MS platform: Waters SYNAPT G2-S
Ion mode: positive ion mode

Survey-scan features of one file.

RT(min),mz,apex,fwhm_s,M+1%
0.52,216.1229,5.2e2,23,-
0.54,156.1129,1.0e3,23,-
0.54,355.0687,5.5e2,27,-
0.54,350.8913,4.8e2,19,-
0.54,601.5179,4.2e2,12,-
0.55,166.1337,1.1e3,22,-
0.55,168.1492,8.0e2,22,-
0.55,96.9372,5.1e2,24,-
0.55,136.9791,3.8e2,9,-
0.55,187.0964,3.5e2,5,-
0.57,72.0808,1.1e3,20,-
0.57,222.1709,7.0e2,15,-
0.57,207.1218,5.6e2,19,-
0.57,217.1197,4.7e2,19,-
0.57,105.9539,4.1e2,9,-
0.57,115.9643,4.0e2,17,-
0.59,207.1597,6.6e2,16,-
0.59,122.9866,4.9e2,23,-
0.59,240.8829,4.4e2,25,-
0.59,218.1541,3.6e2,7,-
0.59,435.1982,3.5e2,18,-
0.60,577.2031,4.6e2,11,-
0.60,180.1113,4.0e2,22,-
0.60,157.0458,3.9e2,12,-
0.60,429.0872,3.4e2,5,-
0.62,179.9889,8.1e2,10,-
0.62,210.1713,4.5e2,7,-
0.62,307.0971,4.3e2,9,-
0.62,191.1055,4.2e2,14,-
0.62,277.1770,4.1e2,9,-
0.62,425.3263,4.1e2,10,-
0.62,243.1346,3.3e2,7,-
0.62,153.1014,3.1e2,13,-
0.64,203.1041,6.8e2,8,-
0.64,273.1658,6.6e2,9,-
0.64,137.0926,5.2e2,15,-
0.64,81.0448,5.0e2,10,-
0.64,237.1823,4.8e2,19,-
0.64,270.2786,4.1e2,18,-
0.64,209.1739,3.8e2,10,-
0.67,112.9556,1.4e3,8,-
0.67,152.0815,7.3e2,22,-
0.67,183.1236,7.2e2,18,-
0.67,166.0972,6.3e2,24,-
0.67,141.9830,4.8e2,23,-
0.67,722.5576,4.6e2,13,-
0.67,182.1280,4.5e2,13,-
0.67,224.1856,4.0e2,15,-
0.67,197.1763,3.3e2,8,-
0.69,196.1552,1.1e3,21,-
0.69,180.1492,6.2e2,14,-
0.69,197.8927,4.7e2,5,-
0.69,174.1021,4.2e2,10,-
0.69,133.0760,4.1e2,8,-
0.69,597.0812,4.1e2,16,-
0.69,251.1621,3.7e2,9,-
0.69,267.9512,3.6e2,8,-
0.69,98.0969,3.5e2,7,-
0.71,110.0826,7.0e2,19,-
0.71,221.1508,6.5e2,19,-
0.71,234.1701,5.1e2,9,-
0.71,83.0603,5.0e2,18,-
0.71,130.0079,4.9e2,23,-
0.71,509.4548,4.9e2,18,-
0.71,214.1080,4.7e2,14,-
0.71,181.1239,4.5e2,6,-
0.71,210.1348,4.4e2,12,-
0.71,191.0915,4.4e2,10,-
0.71,82.0654,4.4e2,16,-
0.71,619.5250,4.3e2,14,-
0.71,126.0657,3.6e2,14,-
0.71,162.0774,3.3e2,6,-
0.72,134.0709,1.6e3,24,-
0.72,128.1181,1.1e3,21,-
0.72,218.1393,6.5e2,15,-
0.72,335.1258,4.8e2,9,-
0.72,247.1663,4.2e2,13,-
0.72,637.4784,4.0e2,6,-
0.72,88.0143,3.5e2,10,-
0.74,164.1180,1.3e3,23,-
0.74,220.1114,6.5e2,15,-
0.74,205.1444,6.1e2,16,-
0.74,124.0980,4.2e2,13,-
0.74,638.6069,3.2e2,8,-
0.76,121.9689,7.5e2,21,-
0.76,96.0679,4.8e2,5,-
0.76,133.0861,4.6e2,11,-
0.78,181.1445,1.4e3,23,-
0.78,183.1604,8.3e2,16,-
0.78,335.1209,6.0e2,5,-
0.78,114.9667,5.6e2,9,-
0.78,142.0974,5.0e2,22,-
0.78,327.2017,4.9e2,9,-
0.78,495.4408,3.5e2,9,-
0.79,135.1158,4.5e2,12,-
0.79,114.0915,4.4e2,11,-
0.79,209.1537,4.3e2,10,-
0.79,359.2410,3.2e2,10,-
0.79,151.1098,3.1e2,10,-
0.83,733.5396,3.7e2,9,-
0.85,785.2747,4.2e2,9,-
0.85,250.1192,4.0e2,5,-
0.85,141.0692,3.4e2,10,-
0.88,224.9118,3.6e2,11,-
